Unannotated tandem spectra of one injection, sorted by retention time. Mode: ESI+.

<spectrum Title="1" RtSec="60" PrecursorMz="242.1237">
<mz>106.105 142.120 224.281 225.270</mz>
<abundance>11 12 100 35</abundance>
</spectrum>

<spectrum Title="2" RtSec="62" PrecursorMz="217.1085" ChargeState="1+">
<mz>111.114 129.039 155.080 173.020 199.060 202.148</mz>
<abundance>7 14 100 84 50 3</abundance>
</spectrum>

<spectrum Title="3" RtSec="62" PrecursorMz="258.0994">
<mz>91.126 102.903 151.852 157.000 180.109 229.942 258.098</mz>
<abundance>2 2 2 2 2 2 100</abundance>
</spectrum>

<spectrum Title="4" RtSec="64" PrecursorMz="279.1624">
<mz>115.089 121.077 122.970 141.148 149.042 161.154 163.173 167.112 173.062 205.082 219.035 222.159 244.044 261.194</mz>
<abundance>12 18 5 7 87 12 6 15 9 100 30 8 6 47</abundance>
</spectrum>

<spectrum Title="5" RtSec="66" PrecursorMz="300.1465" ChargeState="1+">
<mz>71.031 193.999 215.122 225.157 240.197 241.022 244.295 246.074 264.251 265.200 268.329 282.058 283.292</mz>
<abundance>13 5 19 28 8 15 4 17 5 31 82 42 100</abundance>
</spectrum>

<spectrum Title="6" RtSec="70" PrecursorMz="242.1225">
<mz>58.007 81.007 108.145 129.039 183.188 184.985 207.145 224.206 225.154</mz>
<abundance>14 18 6 15 20 60 46 82 100</abundance>
</spectrum>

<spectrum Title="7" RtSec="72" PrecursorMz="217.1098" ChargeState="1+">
<mz>58.021 119.145 125.100 133.082 155.055 157.107 157.968 173.134 199.220</mz>
<abundance>7 4 8 8 54 6 11 100 44</abundance>
</spectrum>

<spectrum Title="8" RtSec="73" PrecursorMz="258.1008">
<mz>96.090 135.874 185.077 258.097</mz>
<abundance>2 2 2 100</abundance>
</spectrum>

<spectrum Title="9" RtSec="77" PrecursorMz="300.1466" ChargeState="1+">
<mz>81.013 106.081 123.120 141.068 156.056 188.189 211.097 226.270 242.162 254.099 256.184 269.251 273.330</mz>
<abundance>14 10 34 28 29 22 13 33 13 64 100 58 39</abundance>
</spectrum>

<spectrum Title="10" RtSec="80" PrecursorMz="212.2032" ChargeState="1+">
<mz>86.045 97.055 99.091 122.136 126.112 126.956 136.133 138.077 148.125 153.125 178.196 179.069 194.096 195.216</mz>
<abundance>56 8 60 69 23 16 100 43 30 12 27 23 54 37</abundance>
</spectrum>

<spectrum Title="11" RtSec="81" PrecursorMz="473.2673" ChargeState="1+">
<mz>215.242 239.158 325.105 390.180 390.854 396.440 397.281 405.051 415.090 417.371 427.284 429.839 437.005 455.792</mz>
<abundance>46 32 21 25 69 51 52 23 56 22 43 54 27 100</abundance>
</spectrum>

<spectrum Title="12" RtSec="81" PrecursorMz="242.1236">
<mz>121.161 141.168 153.121 163.116 171.201 182.037 200.014 207.173 224.096 225.115</mz>
<abundance>11 6 33 11 15 10 6 21 79 100</abundance>
</spectrum>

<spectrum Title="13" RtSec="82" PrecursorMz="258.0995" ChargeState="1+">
<mz>94.037 94.960 136.841 179.073 191.172 191.988 210.781 248.036 258.097</mz>
<abundance>2 2 2 2 2 2 2 2 100</abundance>
</spectrum>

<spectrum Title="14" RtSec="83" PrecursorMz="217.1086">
<mz>55.053 88.047 89.016 155.027 157.162 158.060 171.054 173.081 175.974 199.137</mz>
<abundance>6 5 8 95 11 32 9 55 5 100</abundance>
</spectrum>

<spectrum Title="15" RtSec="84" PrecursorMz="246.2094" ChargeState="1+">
<mz>95.191 159.227 187.179 189.136 228.443 229.194</mz>
<abundance>6 39 24 7 100 5</abundance>
</spectrum>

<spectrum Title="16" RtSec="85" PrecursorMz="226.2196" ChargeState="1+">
<mz>127.120 136.034 138.154 141.176 145.016 154.182 164.131 167.197 170.155 182.126 184.142 192.179 208.190 209.156</mz>
<abundance>4 35 12 10 4 5 8 27 10 18 15 77 100 12</abundance>
</spectrum>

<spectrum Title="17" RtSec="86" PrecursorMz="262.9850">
<mz>118.103 137.086 147.160 165.108 181.073 191.026 214.132 226.967 245.128 245.814</mz>
<abundance>7 60 46 44 6 9 5 19 100 16</abundance>
</spectrum>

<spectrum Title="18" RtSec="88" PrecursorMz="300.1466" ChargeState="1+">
<mz>83.106 123.059 158.167 169.095 179.024 238.846 240.260 241.955 255.187 258.889 264.239 269.283 282.319 283.245</mz>
<abundance>14 16 25 5 12 5 10 5 12 7 20 9 35 100</abundance>
</spectrum>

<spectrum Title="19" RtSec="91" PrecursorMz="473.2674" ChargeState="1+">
<mz>150.176 202.232 255.268 288.336 330.230 382.935 391.142 408.854 413.200 437.265 438.330 445.685 455.529 456.342</mz>
<abundance>30 30 57 27 44 37 26 40 38 100 42 53 26 30</abundance>
</spectrum>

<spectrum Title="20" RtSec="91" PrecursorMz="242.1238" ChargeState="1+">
<mz>150.169 180.953 194.224 214.176 221.983 224.149 225.243</mz>
<abundance>13 18 21 8 11 88 100</abundance>
</spectrum>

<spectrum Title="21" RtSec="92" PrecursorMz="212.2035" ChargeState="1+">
<mz>125.064 128.096 136.166 140.041 141.078 152.175 153.173 155.169 177.963 179.179 180.070 182.164 194.244 195.205</mz>
<abundance>16 31 100 29 12 44 42 6 35 48 23 5 15 97</abundance>
</spectrum>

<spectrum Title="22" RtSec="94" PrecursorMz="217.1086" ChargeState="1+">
<mz>111.138 130.087 155.050 158.076 161.032 162.153 172.972 199.087</mz>
<abundance>16 6 100 13 5 6 35 66</abundance>
</spectrum>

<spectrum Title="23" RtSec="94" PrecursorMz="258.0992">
<mz>125.140 178.009 250.827 258.098</mz>
<abundance>2 2 2 100</abundance>
</spectrum>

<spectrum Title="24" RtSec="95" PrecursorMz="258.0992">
<mz>190.061 197.967 230.211 240.096 241.120</mz>
<abundance>60 4 8 66 100</abundance>
</spectrum>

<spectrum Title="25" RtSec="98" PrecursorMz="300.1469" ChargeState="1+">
<mz>111.041 137.144 149.183 187.974 211.247 212.191 229.257 269.260 281.269</mz>
<abundance>11 4 4 6 24 20 9 100 53</abundance>
</spectrum>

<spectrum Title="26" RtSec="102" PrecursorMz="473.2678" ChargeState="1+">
<mz>237.100 279.019 315.202 343.250 389.351 391.226 391.849 397.145 412.277 415.058 432.869 449.017 455.453 456.292</mz>
<abundance>32 15 8 42 17 66 22 14 16 86 12 70 100 21</abundance>
</spectrum>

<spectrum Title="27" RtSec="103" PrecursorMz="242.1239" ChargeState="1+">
<mz>73.034 123.159 136.158 184.083 207.236 210.258 224.243</mz>
<abundance>47 60 51 17 50 37 100</abundance>
</spectrum>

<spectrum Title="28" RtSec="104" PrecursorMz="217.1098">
<mz>143.185 155.100 157.971 173.169 199.212</mz>
<abundance>16 75 30 100 73</abundance>
</spectrum>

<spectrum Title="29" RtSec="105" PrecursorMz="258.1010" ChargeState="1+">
<mz>104.107 107.899 109.090 138.147 151.089 164.206 169.060 179.890 187.792 258.097</mz>
<abundance>2 2 2 2 2 2 2 2 2 100</abundance>
</spectrum>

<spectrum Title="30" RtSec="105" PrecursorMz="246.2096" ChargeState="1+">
<mz>108.114 205.062 228.276 229.239</mz>
<abundance>18 5 100 73</abundance>
</spectrum>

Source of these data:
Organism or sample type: Homo sapiens
Instrument: LTQ Orbitrap Velos
This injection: strain: HEK293T; material: cells; time: 48 h
Study: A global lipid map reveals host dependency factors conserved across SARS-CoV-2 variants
